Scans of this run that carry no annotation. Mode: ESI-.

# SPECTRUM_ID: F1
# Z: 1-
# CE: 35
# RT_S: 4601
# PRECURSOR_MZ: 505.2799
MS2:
144.970[8]
345.134[1]
413.327[51]
414.430[27]
431.340[100]
432.299[49]

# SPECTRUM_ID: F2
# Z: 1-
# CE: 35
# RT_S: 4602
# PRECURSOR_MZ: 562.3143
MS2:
269.106[48]
270.098[2]
277.226[1]
311.142[1]
413.265[1]
431.191[10]
432.427[2]
443.276[1]
495.778[1]
502.388[18]
503.305[100]
519.235[2]
545.250[2]

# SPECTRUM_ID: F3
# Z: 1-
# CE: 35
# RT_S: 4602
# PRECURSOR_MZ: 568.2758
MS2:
261.879[4]
287.086[1]
311.308[2]
353.220[2]
400.446[2]
432.015[2]
436.094[3]
442.091[1]
456.331[2]
468.060[2]
480.547[5]
505.417[100]
522.238[5]
550.205[3]

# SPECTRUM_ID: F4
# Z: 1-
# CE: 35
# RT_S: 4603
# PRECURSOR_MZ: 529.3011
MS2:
207.111[100]
227.156[21]
274.907[23]
279.259[31]
289.019[23]
327.362[16]
381.066[14]
443.213[23]
467.432[17]
483.272[42]
485.439[16]
493.043[17]
494.278[20]
509.168[62]

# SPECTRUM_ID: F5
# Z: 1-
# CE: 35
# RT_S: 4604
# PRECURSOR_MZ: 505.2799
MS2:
144.934[8]
162.998[1]
285.242[2]
413.370[59]
414.439[17]
431.320[100]
432.318[34]

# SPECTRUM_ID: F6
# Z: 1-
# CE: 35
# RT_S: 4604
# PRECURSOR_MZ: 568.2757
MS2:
278.991[1]
289.142[1]
335.924[1]
352.358[2]
463.218[2]
505.423[100]
506.744[1]
522.426[3]
525.431[2]
549.574[4]
550.498[2]

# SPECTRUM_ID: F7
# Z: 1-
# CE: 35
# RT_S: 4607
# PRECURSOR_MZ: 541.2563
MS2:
253.758[7]
343.179[4]
411.426[9]
447.143[15]
449.468[5]
453.008[5]
467.392[5]
491.057[9]
495.356[30]
497.357[16]
505.383[100]
509.574[6]
523.459[11]
525.048[6]

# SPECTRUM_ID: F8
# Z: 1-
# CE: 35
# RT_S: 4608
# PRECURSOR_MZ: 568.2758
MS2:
316.192[6]
379.281[16]
417.089[5]
443.332[6]
451.340[6]
506.372[100]
523.024[7]
523.732[10]
525.219[24]
526.806[6]
533.320[8]
541.849[7]
551.251[7]
551.937[5]

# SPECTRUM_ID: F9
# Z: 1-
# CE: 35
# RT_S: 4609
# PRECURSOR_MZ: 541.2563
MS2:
244.263[8]
291.216[7]
353.296[13]
379.183[7]
437.521[7]
462.559[6]
467.303[10]
495.055[26]
497.109[13]
498.007[11]
503.181[16]
505.406[100]
522.117[12]
523.119[24]

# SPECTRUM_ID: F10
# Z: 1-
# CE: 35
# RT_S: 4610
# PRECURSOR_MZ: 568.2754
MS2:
269.193[4]
387.300[7]
445.766[4]
468.934[4]
480.445[5]
485.382[4]
505.911[17]
506.544[100]
509.425[6]
525.497[8]
533.754[5]
537.835[13]
539.252[6]
551.166[16]

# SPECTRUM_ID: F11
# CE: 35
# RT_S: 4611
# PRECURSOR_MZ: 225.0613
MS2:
153.813[2]
165.139[1]
178.974[35]
181.054[6]
197.034[6]
207.104[100]
208.984[7]

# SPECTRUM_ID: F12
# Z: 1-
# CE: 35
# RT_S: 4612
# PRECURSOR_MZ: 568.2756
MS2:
299.194[7]
379.353[5]
385.142[4]
395.357[3]
413.684[6]
443.169[4]
457.051[5]
505.392[7]
506.411[100]
523.243[12]
525.211[11]
532.765[4]
533.554[7]
551.211[11]

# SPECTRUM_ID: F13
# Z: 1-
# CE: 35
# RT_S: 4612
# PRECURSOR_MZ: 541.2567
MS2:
178.976[2]
181.065[2]
291.349[8]
353.388[8]
358.996[3]
361.079[4]
399.189[10]
445.821[4]
495.224[10]
505.298[100]
509.462[4]
513.174[13]
523.366[29]
526.440[4]

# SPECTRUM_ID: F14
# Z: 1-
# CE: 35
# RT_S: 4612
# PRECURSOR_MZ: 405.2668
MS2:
273.282[3]
341.322[24]
342.180[1]
343.289[2]
359.296[100]
362.232[2]
377.303[1]
386.888[3]
388.176[2]

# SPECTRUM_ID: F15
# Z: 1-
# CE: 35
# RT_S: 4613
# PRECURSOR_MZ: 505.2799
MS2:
145.017[6]
146.047[4]
147.130[1]
286.172[3]
413.275[10]
414.354[42]
415.404[26]
431.386[22]
432.415[100]
433.419[51]
461.134[3]
469.472[2]
471.285[2]
489.379[3]

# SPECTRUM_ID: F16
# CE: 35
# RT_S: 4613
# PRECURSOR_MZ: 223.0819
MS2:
154.907[1]
163.023[100]
179.115[1]
181.147[4]
194.968[2]
205.090[2]
205.996[1]
207.007[1]

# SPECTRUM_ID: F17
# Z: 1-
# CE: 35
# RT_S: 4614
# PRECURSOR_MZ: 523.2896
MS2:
171.152[3]
277.304[4]
295.233[28]
391.088[3]
427.445[2]
431.354[4]
433.875[3]
449.476[6]
467.408[2]
476.804[2]
479.202[9]
485.448[3]
501.802[2]
505.397[100]

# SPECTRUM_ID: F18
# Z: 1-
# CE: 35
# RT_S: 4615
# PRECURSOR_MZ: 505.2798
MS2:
145.015[4]
146.055[3]
285.212[1]
413.497[12]
414.372[50]
415.406[14]
432.348[100]
433.393[28]
460.790[1]
461.548[1]
463.066[1]

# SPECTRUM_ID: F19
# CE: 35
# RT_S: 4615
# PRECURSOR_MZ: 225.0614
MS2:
153.071[3]
164.926[3]
179.000[44]
181.156[5]
182.901[2]
207.075[100]
209.045[6]

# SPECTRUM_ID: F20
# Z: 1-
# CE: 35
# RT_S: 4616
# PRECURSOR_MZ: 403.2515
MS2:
153.118[3]
219.097[2]
221.937[1]
273.028[1]
301.237[4]
315.052[2]
333.232[2]
339.338[73]
341.069[1]
355.891[5]
357.228[100]
358.990[6]
375.124[5]
385.257[22]

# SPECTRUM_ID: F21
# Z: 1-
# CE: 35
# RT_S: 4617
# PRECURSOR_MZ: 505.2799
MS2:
144.978[7]
285.250[2]
413.339[49]
431.325[100]

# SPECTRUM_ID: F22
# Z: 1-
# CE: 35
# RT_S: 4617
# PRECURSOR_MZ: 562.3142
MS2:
269.067[10]
277.263[2]
431.279[2]
502.342[100]

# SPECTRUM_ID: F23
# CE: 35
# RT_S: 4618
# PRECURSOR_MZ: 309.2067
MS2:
171.113[10]
185.086[3]
197.101[33]
199.133[2]
201.140[4]
211.239[3]
225.183[14]
227.170[5]
229.170[2]
247.277[4]
263.299[13]
265.206[8]
273.230[11]
291.212[100]

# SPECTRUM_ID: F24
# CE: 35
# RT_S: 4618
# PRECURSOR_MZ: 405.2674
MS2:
281.143[1]
331.408[2]
341.367[31]
345.065[1]
347.286[2]
357.937[1]
359.243[100]
360.998[2]
371.088[2]
377.310[2]
387.213[15]
390.131[1]

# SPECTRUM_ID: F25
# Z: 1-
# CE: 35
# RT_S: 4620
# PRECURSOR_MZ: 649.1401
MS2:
297.217[2]
311.346[6]
363.123[2]
431.112[3]
448.354[4]
461.558[3]
508.135[3]
564.908[2]
569.780[5]
586.516[4]
605.394[100]
611.344[4]
616.281[2]
628.280[7]

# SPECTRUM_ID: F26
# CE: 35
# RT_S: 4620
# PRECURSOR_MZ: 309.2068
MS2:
171.162[12]
185.065[2]
195.156[2]
197.059[33]
199.133[3]
201.179[3]
211.162[2]
225.210[11]
227.236[4]
229.280[4]
263.294[11]
265.259[12]
273.176[7]
291.184[100]

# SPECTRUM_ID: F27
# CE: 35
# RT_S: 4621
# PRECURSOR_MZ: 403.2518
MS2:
241.103[5]
301.117[4]
315.231[6]
323.018[6]
331.240[3]
339.363[77]
357.267[100]
358.239[6]
359.207[13]
367.401[7]
370.979[4]
376.176[10]
385.350[40]
387.735[3]

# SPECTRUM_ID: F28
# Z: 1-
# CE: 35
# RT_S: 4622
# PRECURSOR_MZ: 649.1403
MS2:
266.939[2]
354.287[2]
357.088[2]
396.284[2]
442.981[2]
455.430[3]
456.356[3]
575.492[3]
602.445[7]
603.162[2]
605.347[100]
607.711[3]
613.227[3]
631.207[10]

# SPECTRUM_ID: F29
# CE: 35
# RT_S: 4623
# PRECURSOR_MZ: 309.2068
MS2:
171.061[11]
195.143[2]
197.079[36]
199.176[3]
213.206[2]
225.241[15]
227.222[5]
229.080[2]
247.282[2]
251.239[3]
263.205[10]
265.117[8]
273.326[5]
291.295[100]

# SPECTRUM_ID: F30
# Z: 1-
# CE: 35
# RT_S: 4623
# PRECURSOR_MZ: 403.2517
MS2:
185.207[3]
201.221[3]
248.017[3]
258.956[2]
260.998[3]
305.294[2]
339.353[87]
357.274[100]
359.221[5]
366.989[3]
375.086[4]
379.906[3]
385.390[13]
387.455[4]

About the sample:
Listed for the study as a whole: Petroselinum crispum, blank sample
MS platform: LTQ-FT (Thermo Fisher Scientific)
Run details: treatment: cultivation shelf grown; tissue: shoot; organism: Petroselinum crispum
Dataset: LC-MS analysis of parsley
